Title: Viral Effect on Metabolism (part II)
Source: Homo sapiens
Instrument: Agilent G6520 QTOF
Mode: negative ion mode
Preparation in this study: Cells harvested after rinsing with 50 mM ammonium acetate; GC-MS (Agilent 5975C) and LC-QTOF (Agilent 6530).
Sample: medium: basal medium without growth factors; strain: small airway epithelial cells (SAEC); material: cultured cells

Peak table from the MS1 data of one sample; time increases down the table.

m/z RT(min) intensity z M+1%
180.997 4.38 1.0e3 - -
494.162 4.38 9.7e2 - -
619.230 4.39 1.8e3 - -
267.160 4.39 1.8e3 - -
214.052 4.39 1.3e3 - -
345.094 4.39 1.1e3 - -
125.011 4.39 1.0e3 - -
357.151 4.41 1.5e3 - -
482.175 4.41 1.5e3 - -
311.156 4.41 1.5e3 - -
334.142 4.41 9.8e2 - -
613.222 4.43 2.2e3 - -
337.238 4.43 2.2e3 - -
355.149 4.43 1.5e3 - -
330.079 4.43 9.6e2 - -
529.159 4.43 9.4e2 - -
328.306 4.43 9.3e2 - -
373.174 4.44 2.7e3 - -
211.065 4.44 2.4e3 - -
174.040 4.44 1.3e3 - -
410.190 4.44 1.2e3 - -
844.267 4.46 2.0e3 - -
325.184 4.46 1.4e3 - -
839.263 4.46 1.1e3 - -
235.044 4.46 1.0e3 - -
344.144 4.48 2.1e3 - -
274.056 4.48 1.3e3 - -
318.114 4.49 2.1e3 - -
497.147 4.49 1.1e3 - -
744.947 4.49 9.4e2 - -
358.151 4.51 9.4e2 - -
185.154 4.53 2.9e3 - -
205.053 4.53 1.8e3 - -
262.072 4.53 1.2e3 - -
494.152 4.53 1.2e3 - -
845.273 4.53 1.1e3 - -
230.122 4.53 1.0e3 - -
313.236 4.53 9.5e2 - -
381.083 4.54 3.1e3 - -
838.260 4.54 2.3e3 - -
291.101 4.54 1.6e3 - -
524.131 4.54 1.0e3 - -
516.143 4.56 1.7e3 1 40
824.290 4.56 9.5e2 - -
860.243 4.58 1.3e3 - -
125.012 4.58 1.1e3 - -
265.149 4.59 1.1e3 - -
540.159 4.59 9.9e2 - -
269.242 4.61 1.2e3 - -
430.971 4.61 1.2e3 - -
150.043 4.64 2.3e3 - -
540.176 4.64 1.4e3 - -
297.146 4.66 1.3e3 - -
594.965 4.66 1.2e3 - -
500.136 4.68 1.1e3 - -
165.023 4.68 1.0e3 - -
417.035 4.68 9.6e2 - -
387.115 4.69 1.3e3 - -
216.104 4.69 1.0e3 - -
365.101 4.71 2.1e3 - -
225.080 4.71 1.9e3 - -
439.072 4.71 1.3e3 - -
383.066 4.71 1.3e3 - -
311.167 4.71 1.1e3 - -
691.210 4.74 1.9e3 - -
461.040 4.74 1.3e3 - -
268.154 4.74 1.0e3 - -
242.080 4.78 1.4e3 - -
185.026 4.78 1.0e3 - -
968.995 4.78 9.9e2 - -
759.147 4.78 9.9e2 - -
154.048 4.78 9.4e2 - -
759.155 4.79 1.1e3 - -
194.987 4.79 9.5e2 - -
1069.305 4.81 2.3e3 1 49
286.101 4.81 2.1e3 - -
483.133 4.81 1.6e3 - -
1085.278 4.81 1.5e3 1 54
527.139 4.81 1.5e3 - -
421.045 4.81 1.4e3 - -
415.040 4.81 1.4e3 - -
763.166 4.81 1.0e3 - -
388.120 4.81 9.9e2 - -
344.120 4.83 2.8e3 - -
453.092 4.83 2.1e3 - -
1063.297 4.83 1.3e3 - -
1155.733 4.83 1.0e3 - -
478.153 4.84 2.0e3 - -
757.157 4.84 1.6e3 1 32
820.271 4.84 1.5e3 - -
461.048 4.84 1.2e3 - -
684.458 4.84 9.9e2 - -
870.285 4.84 9.7e2 - -
539.140 4.86 1.8e3 - -
499.146 4.86 1.5e3 - -
217.017 4.86 9.6e2 - -
706.993 4.88 1.1e3 - -
513.128 4.89 1.0e3 - -
471.171 4.91 1.9e3 - -
376.143 4.91 1.5e3 - -
528.166 4.91 1.4e3 - -
261.057 4.93 1.6e3 - -
1149.690 4.93 1.4e3 - -
387.109 4.93 1.0e3 - -
115.065 4.94 3.1e3 - -
147.045 4.94 2.8e3 - -
318.103 4.94 1.8e3 - -
909.297 4.94 1.5e3 1 49
1155.723 4.94 1.1e3 - -
598.206 4.94 9.6e2 - -
253.073 4.98 2.6e3 - -
623.319 4.98 1.5e3 - -
326.127 4.98 1.3e3 - -
311.170 4.98 1.2e3 - -
194.056 4.98 1.2e3 - -
287.102 4.98 1.1e3 - -
605.143 4.98 9.8e2 - -
221.013 4.98 9.6e2 - -
694.956 4.99 1.7e3 - -
583.152 4.99 1.4e3 - -
530.965 4.99 1.1e3 - -
589.164 4.99 1.1e3 - -
248.048 4.99 9.7e2 - -
870.621 5.01 2.4e3 1 67
201.037 5.01 2.1e3 - -
374.127 5.01 1.2e3 - -
1123.672 5.01 1.1e3 - -
383.137 5.03 1.2e3 - -
390.154 5.03 1.0e3 - -
196.058 5.03 9.3e2 - -
868.605 5.04 1.5e3 1 47
226.070 5.04 1.4e3 - -
340.136 5.04 1.1e3 - -
351.093 5.04 1.1e3 - -
144.110 5.04 9.5e2 - -
1167.700 5.06 2.2e3 1 65
149.045 5.06 1.8e3 - -
406.112 5.06 1.3e3 - -
432.147 5.06 1.1e3 - -
326.123 5.06 1.0e3 - -
345.095 5.06 1.0e3 - -
180.991 5.08 2.6e3 - -
744.952 5.08 1.7e3 - -
494.968 5.08 1.7e3 - -
282.082 5.08 1.3e3 - -
864.572 5.08 1.2e3 1 38
154.048 5.08 1.2e3 - -
242.079 5.09 3.1e3 - -
269.246 5.09 1.3e3 - -
416.154 5.09 1.2e3 - -
301.065 5.09 1.2e3 - -
220.065 5.09 1.1e3 - -
407.170 5.09 1.0e3 - -
866.593 5.09 1.0e3 - -
352.036 5.09 1.0e3 - -
142.065 5.11 2.1e3 - -
188.038 5.11 1.4e3 - -
301.068 5.11 1.2e3 - -
383.130 5.11 1.1e3 - -
583.336 5.11 1.1e3 - -
171.007 5.13 3.1e3 - -
360.115 5.13 2.4e3 1 37
430.162 5.13 1.3e3 - -
399.063 5.13 1.3e3 - -
291.098 5.13 1.1e3 - -
256.093 5.13 9.7e2 - -
347.012 5.13 9.4e2 - -
318.097 5.14 2.8e3 - -
330.981 5.14 2.6e3 - -
894.943 5.14 1.4e3 - -
798.558 5.14 9.6e2 - -
834.525 5.16 2.6e3 1 47
817.576 5.16 2.4e3 1 36
460.186 5.16 2.1e3 - -
594.962 5.16 1.8e3 - -
598.307 5.16 1.5e3 - -
327.017 5.16 1.2e3 - -
205.078 5.18 2.0e3 - -
263.042 5.18 1.7e3 - -
423.095 5.18 1.4e3 - -
159.094 5.18 1.2e3 - -
416.267 5.18 9.3e2 - -
325.020 5.19 2.7e3 - -
352.061 5.19 1.3e3 - -
365.109 5.19 9.5e2 - -
287.098 5.21 9.4e2 - -
261.052 5.23 2.4e3 - -
293.095 5.23 2.0e3 - -
347.084 5.23 1.1e3 - -
339.033 5.24 2.3e3 - -
826.506 5.24 1.8e3 - -
772.543 5.24 1.6e3 - -
480.970 5.24 1.5e3 - -
433.293 5.24 1.2e3 - -
775.559 5.24 9.5e2 - -
380.975 5.26 1.8e3 - -
644.958 5.26 1.6e3 - -
571.287 5.26 1.5e3 - -
269.245 5.26 1.1e3 - -
192.069 5.26 9.9e2 - -
265.147 5.28 1.5e3 - -
276.050 5.28 9.8e2 - -
774.551 5.29 1.9e3 - -
293.098 5.31 2.0e3 - -
183.009 5.31 1.1e3 - -
826.499 5.33 2.0e3 1 45
248.048 5.33 1.5e3 - -
222.059 5.33 9.7e2 - -
165.021 5.33 9.7e2 - -
127.051 5.34 1.7e3 - -
605.997 5.34 1.1e3 - -
132.997 5.34 1.1e3 - -
444.971 5.36 1.9e3 - -
430.973 5.36 1.6e3 - -
344.980 5.36 1.5e3 - -
282.085 5.36 1.2e3 - -
280.984 5.38 2.9e3 - -
279.080 5.38 1.9e3 - -
291.098 5.38 9.3e2 - -
388.132 5.39 9.5e2 - -
289.075 5.39 9.5e2 - -
824.487 5.41 1.5e3 - -
378.095 5.41 1.2e3 - -
747.534 5.43 1.8e3 1 33
806.492 5.43 1.0e3 1 59
244.985 5.43 1.0e3 - -
112.986 5.44 9.8e2 - -
263.047 5.46 1.6e3 - -
569.272 5.46 1.1e3 - -
211.067 5.48 1.6e3 - -
744.516 5.48 1.6e3 1 62
344.982 5.48 1.3e3 - -
908.053 5.48 9.9e2 - -
394.975 5.49 1.8e3 - -
798.469 5.49 1.7e3 1 47
339.031 5.49 1.3e3 - -
165.024 5.49 1.0e3 - -
234.047 5.49 9.3e2 - -
137.025 5.51 1.5e3 - -
673.479 5.51 9.9e2 - -
780.477 5.53 2.3e3 1 60
756.477 5.53 1.6e3 1 52
138.022 5.53 1.1e3 - -
174.956 5.53 9.8e2 - -
366.053 5.54 1.4e3 1 38
271.008 5.54 1.1e3 - -
130.088 5.56 9.7e2 - -
225.080 5.58 2.2e3 - -
115.073 5.59 2.5e3 - -
263.039 5.59 1.4e3 - -
207.199 5.59 1.2e3 - -
352.041 5.61 1.4e3 - -
372.108 5.63 1.5e3 - -
301.071 5.63 1.2e3 - -
754.462 5.63 1.2e3 - -
755.461 5.63 1.1e3 - -
301.069 5.64 1.3e3 - -
220.066 5.66 9.7e2 - -
205.053 5.68 1.4e3 - -
255.027 5.69 1.9e3 - -
433.292 5.71 1.3e3 - -
194.985 5.71 1.2e3 - -
165.020 5.73 9.9e2 - -
286.102 5.74 1.8e3 - -
257.047 5.74 1.2e3 - -
156.953 5.74 9.5e2 - -
115.076 5.76 2.8e3 - -
157.006 5.76 1.0e3 - -
275.107 5.78 1.6e3 - -
174.059 5.78 1.5e3 - -
180.991 5.79 2.5e3 - -
275.105 5.79 1.6e3 - -
730.464 5.79 1.3e3 1 39
138.942 5.81 2.0e3 - -
232.922 5.84 1.0e3 - -
344.979 5.86 1.2e3 - -
386.816 5.86 1.0e3 - -
804.540 5.88 1.2e3 1 53
291.102 5.89 1.1e3 - -
194.054 5.89 9.2e2 - -
188.939 5.91 1.8e3 - -
258.921 5.91 1.2e3 - -
234.047 5.93 1.2e3 - -
339.030 5.96 1.2e3 - -
130.992 5.98 2.7e3 - -
263.043 6.01 1.7e3 - -
220.064 6.01 1.2e3 - -
157.013 6.01 1.1e3 - -
176.983 6.03 1.5e3 - -
215.036 6.04 1.7e3 - -
234.999 6.04 1.1e3 - -
199.168 6.06 1.3e3 - -
379.080 6.11 1.1e3 - -
341.029 6.11 1.0e3 - -
194.986 6.13 1.1e3 - -
344.984 6.14 9.7e2 - -
325.022 6.19 2.3e3 - -
253.019 6.19 2.2e3 - -
135.971 6.21 1.2e3 - -
244.985 6.21 1.1e3 - -
165.025 6.21 9.2e2 - -
164.035 6.23 2.7e3 - -
265.029 6.24 1.5e3 - -
132.936 6.24 1.3e3 - -
327.015 6.24 1.2e3 - -
248.048 6.26 1.5e3 - -
208.934 6.26 1.1e3 - -
271.014 6.26 1.1e3 - -
345.091 6.28 1.4e3 - -
276.050 6.29 1.0e3 - -
192.070 6.31 1.1e3 - -
305.029 6.31 9.5e2 - -
204.913 6.33 1.7e3 - -
176.983 6.34 1.9e3 - -
311.168 6.34 1.2e3 - -
257.045 6.34 1.1e3 - -
183.007 6.34 1.1e3 - -
289.070 6.36 1.4e3 - -
414.252 6.36 9.4e2 - -
263.042 6.39 1.7e3 - -
325.020 6.41 2.5e3 - -
232.923 6.41 1.6e3 - -
242.176 6.41 1.1e3 - -
255.026 6.43 1.7e3 - -
307.014 6.43 1.3e3 - -
194.988 6.43 1.0e3 - -
116.998 6.43 9.2e2 - -
341.027 6.44 1.3e3 - -
234.049 6.46 1.2e3 - -
173.957 6.46 1.2e3 - -
289.066 6.48 1.4e3 - -
220.065 6.48 1.3e3 - -
271.009 6.48 1.3e3 - -
183.007 6.48 1.1e3 - -
580.962 6.49 9.9e2 - -
269.044 6.51 1.6e3 - -
194.986 6.51 1.2e3 - -
257.048 6.51 1.1e3 - -
430.974 6.53 1.5e3 - -
215.033 6.53 1.5e3 - -
132.997 6.54 1.2e3 - -
744.952 6.56 1.5e3 - -
199.170 6.56 1.5e3 - -
248.053 6.56 1.3e3 - -
416.268 6.56 1.0e3 - -
98.952 6.58 1.2e3 - -
694.955 6.61 1.6e3 - -
344.982 6.64 1.2e3 - -
117.059 6.66 1.6e3 - -
134.973 6.66 1.3e3 - -
232.924 6.68 1.5e3 - -
174.957 6.68 1.1e3 - -
327.018 6.69 1.2e3 - -
347.010 6.69 1.1e3 - -
255.028 6.71 1.7e3 - -
307.012 6.71 1.0e3 - -
525.143 6.71 1.0e3 - -
230.987 6.73 2.7e3 - -
116.962 6.73 2.7e3 - -
339.032 6.73 2.0e3 - -
291.099 6.73 1.2e3 - -
354.854 6.73 9.2e2 - -
289.067 6.74 1.3e3 - -
242.175 6.76 1.0e3 - -
192.069 6.76 9.8e2 - -
269.248 6.78 1.0e3 - -
504.166 6.79 1.4e3 - -
269.047 6.79 1.1e3 - -
194.938 6.83 1.4e3 - -
311.169 6.83 1.3e3 - -
262.073 6.83 1.2e3 - -
117.063 6.83 1.1e3 - -
352.855 6.83 1.0e3 - -
344.986 6.84 1.3e3 - -
194.056 6.86 1.3e3 - -
253.020 6.88 2.0e3 - -
581.368 6.88 1.0e3 - -
156.952 6.88 9.9e2 - -
180.992 6.91 2.3e3 - -
255.026 6.91 2.1e3 - -
248.049 6.93 1.5e3 - -
210.916 6.96 9.7e2 - -
265.029 6.98 1.4e3 - -
447.270 6.98 9.3e2 - -
220.063 6.99 1.2e3 - -
234.046 7.01 1.2e3 - -
181.069 7.03 1.7e3 - -
248.052 7.03 1.5e3 - -
263.099 7.03 1.0e3 - -
289.071 7.04 1.2e3 - -
158.083 7.04 1.2e3 - -
232.922 7.06 1.4e3 - -
344.986 7.08 1.3e3 - -
285.045 7.09 3.0e3 - -
234.048 7.09 1.1e3 - -
263.043 7.11 1.9e3 - -
117.059 7.11 1.3e3 - -
250.032 7.11 9.9e2 - -
444.972 7.13 1.7e3 - -
430.973 7.13 1.5e3 - -
